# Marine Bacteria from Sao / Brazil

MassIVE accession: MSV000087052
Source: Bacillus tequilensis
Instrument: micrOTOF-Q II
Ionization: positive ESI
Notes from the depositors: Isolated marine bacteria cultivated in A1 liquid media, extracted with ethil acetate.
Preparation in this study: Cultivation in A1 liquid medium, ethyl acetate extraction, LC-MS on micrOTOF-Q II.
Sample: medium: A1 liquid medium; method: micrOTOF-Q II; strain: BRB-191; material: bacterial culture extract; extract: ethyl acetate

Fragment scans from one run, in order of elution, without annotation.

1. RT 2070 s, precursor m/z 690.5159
[100.0854,37]
[117.0904,39]
[284.1455,53]
[291.2085,36]
[295.1904,35]
[304.2007,34]
[407.3296,34]
[616.4563,44]
[687.5090,44]
[690.5180,999]

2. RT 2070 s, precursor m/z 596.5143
[285.2717,308]
[329.3071,999]
[331.2458,264]
[387.3478,504]
[482.3726,145]
[579.4722,723]
[580.4940,163]
[593.6021,180]
[594.6157,238]
[596.5143,581]

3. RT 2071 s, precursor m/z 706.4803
[117.0876,485]
[133.0840,657]
[291.2076,410]
[297.2747,999]
[336.2710,546]
[341.3334,403]
[353.2177,363]
[385.3658,862]
[703.9916,417]
[704.5194,550]

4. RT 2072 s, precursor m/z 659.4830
[133.0849,453]
[276.1579,363]
[314.2544,389]
[341.3419,999]
[385.3716,473]
[638.6089,386]
[639.5977,465]
[651.4722,529]
[656.5943,354]
[657.5923,462]

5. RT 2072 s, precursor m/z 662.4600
[117.0838,473]
[133.0867,775]
[276.1659,493]
[338.2404,514]
[341.3442,999]
[375.1874,481]
[377.2122,862]
[659.4919,485]
[660.4865,481]
[662.4689,684]

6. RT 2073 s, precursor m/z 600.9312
[264.1732,500]
[280.2012,543]
[294.2198,456]
[349.2519,447]
[371.2443,692]
[389.2956,535]
[415.2556,614]
[416.2495,745]
[598.4196,999]
[598.5469,596]

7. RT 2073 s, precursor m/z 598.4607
[96.0395,430]
[273.2027,430]
[329.2971,999]
[330.3231,611]
[371.2331,409]
[387.3521,756]
[561.3606,389]
[579.4927,590]
[583.4564,375]
[596.4960,708]

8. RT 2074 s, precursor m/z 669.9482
[410.3007,738]
[417.4005,639]
[433.2395,828]
[441.3065,693]
[454.9022,585]
[529.4130,594]
[652.6411,999]
[655.4935,612]
[667.5131,936]
[669.9410,630]

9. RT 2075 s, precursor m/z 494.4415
[111.1086,95]
[130.0417,139]
[270.3106,85]
[285.2788,290]
[329.3054,999]
[330.3074,262]
[347.3245,87]
[375.2095,204]
[387.3462,101]
[445.3714,98]

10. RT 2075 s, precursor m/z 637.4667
[133.0879,390]
[276.1566,498]
[283.1660,429]
[341.3315,999]
[353.2163,475]
[371.2288,593]
[385.3732,941]
[494.3137,444]
[623.4989,739]
[635.4304,490]

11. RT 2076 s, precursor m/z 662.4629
[117.0962,597]
[287.1693,641]
[297.3012,584]
[333.1934,591]
[341.3382,999]
[353.2147,710]
[371.2165,961]
[385.3721,899]
[386.3708,565]
[421.2383,704]

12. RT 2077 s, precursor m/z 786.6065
[103.0655,56]
[115.1100,49]
[284.1392,51]
[299.7261,53]
[329.3154,50]
[443.3406,50]
[769.6020,86]
[770.5876,76]
[771.5789,78]
[786.6144,999]
